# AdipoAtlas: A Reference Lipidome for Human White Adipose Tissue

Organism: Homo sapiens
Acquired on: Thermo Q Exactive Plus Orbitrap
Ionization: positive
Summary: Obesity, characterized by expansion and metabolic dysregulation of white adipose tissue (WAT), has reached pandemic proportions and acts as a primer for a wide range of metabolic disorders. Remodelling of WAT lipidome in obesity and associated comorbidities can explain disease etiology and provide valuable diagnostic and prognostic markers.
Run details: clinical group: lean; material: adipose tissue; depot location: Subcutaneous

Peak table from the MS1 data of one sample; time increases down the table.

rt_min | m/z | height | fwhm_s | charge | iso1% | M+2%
2.61 | 315.157 | 6.5e5 | 5 | 2 | 36 | -
2.61 | 307.174 | 6.1e5 | 5 | 2 | 49 | -
2.61 | 152.071 | 4.1e5 | 5 | - | - | -
2.61 | 221.151 | 3.4e5 | 10 | - | - | -
2.61 | 360.176 | 2.6e5 | 6 | - | - | -
2.61 | 193.145 | 2.3e5 | 10 | - | - | -
2.62 | 613.341 | 2.6e6 | 5 | 1 | 32 | 6
2.62 | 165.114 | 2.6e6 | 20 | - | - | -
2.62 | 338.194 | 1.1e6 | 6 | 2 | 31 | -
2.62 | 161.082 | 8.9e5 | 9 | - | - | -
2.62 | 167.093 | 6.6e5 | 12 | - | - | -
2.62 | 206.140 | 6.5e5 | 11 | - | - | -
2.62 | 165.077 | 6.4e5 | 13 | - | - | -
2.62 | 357.167 | 5.1e5 | 6 | 2 | 40 | -
2.62 | 637.934 | 4.7e5 | 18 | - | - | -
2.62 | 216.125 | 4.1e5 | 8 | - | - | -
2.62 | 544.388 | 4.0e5 | 5 | 2 | 56 | -
2.62 | 259.180 | 3.0e5 | 3 | - | - | -
2.62 | 166.098 | 2.5e5 | 10 | - | - | -
2.62 | 155.093 | 2.2e5 | 14 | - | - | -
2.63 | 167.129 | 1.4e6 | 11 | - | - | -
2.63 | 854.576 | 1.1e6 | 21 | 2 | 105 | -
2.63 | 177.114 | 1.0e6 | 13 | - | - | -
2.63 | 629.315 | 9.8e5 | 5 | 1 | 25 | -
2.63 | 194.140 | 9.6e5 | 13 | - | - | -
2.63 | 179.129 | 8.1e5 | 11 | - | - | -
2.63 | 152.118 | 7.5e5 | 9 | - | - | -
2.63 | 349.185 | 7.3e5 | 6 | 2 | 42 | -
2.63 | 181.109 | 5.3e5 | 10 | - | - | -
2.63 | 713.336 | 5.2e5 | 7 | 1 | 43 | -
2.63 | 154.134 | 3.4e5 | 7 | - | - | -
2.63 | 206.104 | 3.3e5 | 13 | - | - | -
2.63 | 711.451 | 3.1e5 | 4 | - | - | -
2.63 | 183.124 | 2.9e5 | 10 | - | - | -
2.63 | 152.101 | 2.7e5 | 4 | - | - | -
2.64 | 601.440 | 1.5e6 | 5 | 2 | 68 | -
2.64 | 590.402 | 1.2e6 | 6 | 2 | 55 | -
2.64 | 243.136 | 2.6e5 | 10 | - | - | -
2.64 | 153.077 | 2.6e5 | 16 | - | - | -
2.65 | 697.362 | 2.4e6 | 6 | 1 | 29 | 8
2.65 | 623.417 | 2.0e6 | 10 | 2 | 69 | -
2.65 | 604.354 | 1.3e6 | 7 | 1 | 26 | -
2.65 | 601.404 | 1.3e6 | 24 | 2 | 66 | -
2.65 | 358.200 | 1.0e6 | 7 | 2 | 24 | -
2.65 | 622.365 | 9.5e5 | 11 | 1 | 28 | -
2.65 | 508.385 | 8.8e5 | 4 | 1 | 26 | -
2.65 | 622.409 | 8.8e5 | 5 | 2 | 72 | -
2.65 | 876.589 | 7.8e5 | 9 | 2 | 102 | -
2.65 | 637.433 | 6.8e5 | 20 | - | - | -
2.65 | 904.621 | 3.4e5 | 18 | 2 | 77 | -
2.65 | 585.407 | 3.3e5 | 21 | - | - | -
2.65 | 611.879 | 3.3e5 | 10 | 2 | 78 | -
2.65 | 573.373 | 2.9e5 | 11 | 2 | 79 | -
2.65 | 588.893 | 2.8e5 | 17 | - | - | -
2.65 | 600.417 | 2.6e5 | 9 | - | - | -
2.66 | 219.175 | 2.2e6 | 8 | 1 | 17 | -
2.66 | 236.149 | 1.3e6 | 9 | 1 | 12 | -
2.66 | 155.129 | 9.4e5 | 9 | - | - | -
2.66 | 169.145 | 7.0e5 | 9 | - | - | -
2.66 | 869.094 | 6.7e5 | 22 | - | - | -
2.66 | 394.518 | 5.7e5 | 4 | - | - | -
2.66 | 233.151 | 5.3e5 | 11 | - | - | -
2.66 | 169.109 | 5.2e5 | 15 | - | - | -
2.66 | 575.729 | 5.1e5 | 20 | 3 | 87 | -
2.66 | 150.103 | 3.4e5 | 9 | - | - | -
2.66 | 270.316 | 3.4e5 | 7 | - | - | -
2.66 | 578.383 | 3.2e5 | 6 | 2 | 53 | -
2.66 | 537.380 | 3.2e5 | 4 | - | - | -
2.66 | 166.109 | 3.2e5 | 12 | - | - | -
2.66 | 220.156 | 3.2e5 | 5 | - | - | -
2.66 | 513.340 | 3.1e5 | 4 | - | - | -
2.66 | 166.117 | 3.1e5 | 6 | - | - | -
2.66 | 650.942 | 2.9e5 | 18 | - | - | -
2.66 | 316.285 | 2.8e5 | 6 | - | - | -
2.66 | 193.109 | 2.5e5 | 21 | - | - | -
2.66 | 891.608 | 2.5e5 | 10 | - | - | -
2.66 | 154.117 | 2.2e5 | 25 | - | - | -
2.66 | 457.270 | 2.2e5 | 6 | - | - | -
2.67 | 203.139 | 7.6e5 | 11 | - | - | -
2.67 | 590.739 | 6.2e5 | 9 | 3 | 60 | -
2.67 | 666.391 | 4.6e5 | 17 | - | - | -
2.67 | 394.267 | 4.0e5 | 4 | - | - | -
2.67 | 672.453 | 3.6e5 | 12 | 2 | 75 | -
2.67 | 422.249 | 3.1e5 | 15 | 2 | 54 | -
2.67 | 386.239 | 2.3e5 | 8 | - | - | -
2.67 | 616.409 | 2.3e5 | 4 | - | - | -
2.67 | 428.249 | 2.3e5 | 14 | - | - | -
2.67 | 525.354 | 2.2e5 | 4 | 3 | 116 | -
2.67 | 336.568 | 1.3e6 | 8 | 3 | 46 | -
2.67 | 659.446 | 4.8e5 | 16 | 1 | 50 | -
2.67 | 504.349 | 4.2e5 | 8 | 2 | 59 | -
2.67 | 609.092 | 3.7e5 | 10 | - | - | -
2.67 | 610.906 | 3.7e5 | 6 | - | - | -
2.67 | 927.135 | 2.8e5 | 5 | - | - | -
2.67 | 416.228 | 2.2e5 | 4 | - | - | -
2.68 | 399.247 | 1.7e6 | 7 | 2 | 37 | -
2.68 | 208.005 | 6.0e5 | 7 | - | - | -
2.68 | 252.678 | 5.8e5 | 8 | 2 | 21 | -
2.68 | 400.358 | 5.7e5 | 4 | 1 | 33 | -
2.68 | 293.191 | 3.5e5 | 5 | - | - | -
